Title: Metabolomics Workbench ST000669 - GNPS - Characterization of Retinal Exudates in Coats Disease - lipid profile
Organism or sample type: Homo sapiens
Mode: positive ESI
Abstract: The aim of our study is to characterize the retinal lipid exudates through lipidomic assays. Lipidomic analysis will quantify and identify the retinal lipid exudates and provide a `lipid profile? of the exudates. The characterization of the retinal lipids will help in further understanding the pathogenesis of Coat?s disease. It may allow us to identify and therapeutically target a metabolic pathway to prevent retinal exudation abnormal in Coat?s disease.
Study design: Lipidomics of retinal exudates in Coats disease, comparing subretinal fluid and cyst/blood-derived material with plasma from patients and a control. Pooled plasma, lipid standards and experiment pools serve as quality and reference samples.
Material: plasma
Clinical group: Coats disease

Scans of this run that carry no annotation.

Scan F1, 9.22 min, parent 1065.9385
1065.9375:25 675.6626:29 640.6246:74 408.3091:4 391.2826:100 360.3513:5 279.1573:7 149.0226:15

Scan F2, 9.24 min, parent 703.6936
703.6939:100 701.3879:1 685.5785:1 640.6255:1 626.4918:1 370.3731:1 369.3539:1 184.0725:18

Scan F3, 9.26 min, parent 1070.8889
1070.8926:94 680.6196:100 413.2656:99

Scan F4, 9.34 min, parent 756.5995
756.6002:100 714.5969:1 696.5834:23 427.8288:1 397.2885:1 366.1429:1 365.1388:1 360.3487:1 355.2527:3 337.2401:12 184.0727:2

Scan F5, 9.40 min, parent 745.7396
745.7385:100 88.1129:81

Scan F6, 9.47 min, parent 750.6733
750.6735:100 715.6171:3 683.6736:1 577.5251:1 575.5048:1 549.4772:2 493.4099:2 491.3954:1 479.4086:2 477.3982:2 453.3963:1 163.0755:1 88.1136:20

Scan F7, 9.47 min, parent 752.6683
752.6693:100 750.4265:2 588.8228:2 392.2675:3 361.2602:3 88.1121:16

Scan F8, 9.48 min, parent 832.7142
815.7569:9 815.6440:9 773.5010:48 773.4755:4 745.6003:4 745.5840:12 713.4940:16 649.5435:12 649.5173:64 649.4968:19 627.5024:8 603.5243:37 601.5107:100 575.5027:27 573.4796:74 549.5027:14 549.4730:7 535.3277:11 523.4783:35 185.0733:15 184.0740:40 88.1121:42 86.1003:4

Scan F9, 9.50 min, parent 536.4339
536.4344:100 519.1385:4 444.3655:22 375.3011:5 357.2523:7 281.0420:14 269.2257:3 251.1703:6 223.1436:1 211.1487:1 207.1154:6 175.1478:1 173.1262:5 171.1144:2 161.1342:6 157.0983:3 145.0986:7 143.0868:8 133.0952:1 121.0991:7 119.0815:6 105.0696:4 69.0716:6

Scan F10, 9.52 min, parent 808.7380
791.6834:5 773.6158:5 749.5548:17 749.5021:55 625.5238:16 625.5035:12 603.5282:16 577.5166:100 563.5036:4 551.4911:5 549.4824:25 523.4598:13 184.0748:49 146.9848:5 88.1126:27

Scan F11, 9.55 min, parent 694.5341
694.5304:20 676.6932:5 579.5300:100

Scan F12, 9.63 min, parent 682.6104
682.6118:33 665.5804:10 665.4583:4 369.3500:100 367.3380:5 297.2395:12 279.2284:4

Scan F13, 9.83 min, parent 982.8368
982.8314:92 965.7975:4 965.7331:73 923.6569:6 900.7095:100 881.7218:13 656.4859:7 88.1126:9

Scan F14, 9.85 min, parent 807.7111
807.7084:100 789.7476:1 772.6357:3 748.5814:3 748.5467:7 748.4946:1 720.5943:2 720.5555:1 706.5462:1 624.5047:1 579.5362:1 547.4752:2 533.4309:2 527.4791:4 510.4377:2 185.0748:2 184.0723:13 59.0619:6

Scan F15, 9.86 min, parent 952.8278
952.8199:100 949.8270:1 935.7432:2 935.7131:9 935.6408:2 892.6719:2 875.6041:2 863.5566:2 845.5355:2 102.1278:26

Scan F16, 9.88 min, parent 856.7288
856.7296:100 839.7086:7 821.7036:1 791.5331:1 601.5178:1 599.5023:12 597.4856:9 585.4830:2 575.5076:1 573.4888:1 571.4674:1 561.4839:11 561.4550:2 559.4689:17 557.4544:1 337.2722:2 263.2349:1 261.2198:1 184.0728:4

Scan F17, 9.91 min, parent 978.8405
978.8361:100 961.8005:2 943.7966:3 943.7582:1 925.8009:1 369.3486:1 102.1280:21

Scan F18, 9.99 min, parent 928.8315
928.8192:100 925.7141:2 911.7241:8 910.8239:1 893.6298:2 869.6074:1 831.5256:2 655.5003:2 647.4922:1 625.5166:1 603.4968:2 601.5102:2 599.5016:4 102.1282:31

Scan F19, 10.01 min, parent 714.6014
714.6000:44 385.3465:16 369.3504:100 367.3361:21 161.1328:5

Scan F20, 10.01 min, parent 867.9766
851.6599:15 780.5737:28 780.5402:7 692.6566:26 623.4866:37 612.8961:19 611.8798:12 601.5082:24 599.4919:12 597.4927:24 595.4624:100 580.5294:6 580.4954:6 575.5075:54 573.4775:99 571.4585:78 569.4477:30 565.7893:30 564.7859:30 563.7952:6 546.4658:12 545.4633:29 523.4551:17 522.4610:17 337.2727:5 313.2884:4 313.2704:24 201.1624:7 88.1092:15 79.0538:4

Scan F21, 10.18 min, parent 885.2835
885.2761:100 872.7745:3 868.7489:2 867.7231:3 866.8328:5 866.7971:2 855.7214:9 837.7281:3 837.6849:2 625.5184:3 613.8869:10 612.8860:24 601.5101:17 599.4948:36 597.4890:3 589.5178:5 588.5046:2 587.4981:14 586.5732:2 585.4822:5 582.8292:3 581.8334:20 580.8253:39 577.5196:7 575.4952:30 573.4813:14 563.4906:3 561.4858:4 543.4663:2 525.4637:4 337.2726:3 319.2630:2 313.2708:2 263.2410:4 245.2228:2 239.2355:2

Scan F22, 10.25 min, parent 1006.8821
1006.8695:100 102.1279:27

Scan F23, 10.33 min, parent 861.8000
859.0212:5 844.7394:22 843.8253:17 760.5822:8 604.5360:16 603.5302:7 602.5170:77 601.5172:29 590.5195:11 589.5125:5 588.5036:45 587.4995:21 578.5145:5 576.5023:37 575.4972:17 574.4890:11 573.4846:4 566.5202:8 565.5086:4 564.5018:100 563.5009:50 562.4882:70 561.4847:39

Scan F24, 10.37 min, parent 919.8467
919.8403:49 615.8948:15 614.8917:100 613.8889:48 88.1128:12

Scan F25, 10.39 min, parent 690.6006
690.6069:34 371.3572:62 370.3520:100 369.3497:42 147.1155:4

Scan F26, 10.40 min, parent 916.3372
916.3316:100 614.8912:4 613.8878:35 612.8818:73 611.8754:77 610.8707:9

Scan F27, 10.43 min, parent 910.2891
910.2993:100 613.8909:1 612.8755:4 611.8789:6 610.8644:8 609.8611:12 608.8527:16 607.8506:16 606.8452:16 605.8389:16 604.8334:1

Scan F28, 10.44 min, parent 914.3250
914.3221:100 613.8878:7 612.8817:17 611.8750:28 610.8701:37 609.8633:33 608.8573:3

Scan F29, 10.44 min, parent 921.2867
616.8968:91 615.8953:100 614.8932:59 613.8881:16

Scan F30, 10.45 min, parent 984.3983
984.3951:100 921.2895:2 616.8976:1 615.9094:1 102.1278:10 89.1131:1 88.1132:14
